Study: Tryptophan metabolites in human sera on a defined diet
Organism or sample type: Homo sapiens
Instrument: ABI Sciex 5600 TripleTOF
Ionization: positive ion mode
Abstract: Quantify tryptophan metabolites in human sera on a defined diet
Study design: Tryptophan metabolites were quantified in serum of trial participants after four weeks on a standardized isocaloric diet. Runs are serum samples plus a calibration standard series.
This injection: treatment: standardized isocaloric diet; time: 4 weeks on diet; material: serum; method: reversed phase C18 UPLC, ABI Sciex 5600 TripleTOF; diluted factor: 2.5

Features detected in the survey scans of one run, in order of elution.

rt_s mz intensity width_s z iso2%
260 135.057 6.3e1 34 - -
260 174.073 6.2e1 14 - -
260 133.942 4.9e1 16 - -
265 126.066 2.3e2 51 - -
265 107.058 2.3e2 9 - -
265 154.102 8.3e1 14 - -
265 202.128 5.5e1 14 - -
265 82.019 5.5e1 44 - -
265 75.950 5.2e1 28 - -
265 68.998 4.9e1 34 - -
265 91.512 4.7e1 41 - -
267 194.101 4.5e2 16 - -
267 230.127 2.0e2 11 - -
267 90.954 1.6e2 30 - -
267 139.020 1.4e2 9 - -
267 171.097 1.4e2 14 - -
267 278.253 1.4e2 11 - -
267 140.001 1.3e2 85 - -
267 168.085 1.2e2 23 - -
267 175.131 1.1e2 41 - -
267 227.154 1.1e2 18 - -
267 196.933 1.0e2 60 - -
267 110.018 9.9e1 64 - -
267 224.093 9.2e1 11 - -
267 184.904 9.0e1 18 - -
267 104.018 8.7e1 46 - -
267 129.982 8.6e1 41 - -
267 111.126 6.5e1 11 - -
267 147.092 4.6e1 18 - -
269 137.109 3.8e2 14 - -
269 119.096 1.5e2 16 - -
269 172.996 1.3e2 28 - -
269 165.108 1.2e2 25 - -
269 181.103 1.2e2 30 - -
269 208.118 9.9e1 16 - -
269 223.119 6.1e1 14 - -
272 182.135 3.9e2 16 - -
272 125.107 1.8e2 9 - -
272 177.072 8.3e1 51 - -
272 195.968 4.9e1 16 - -
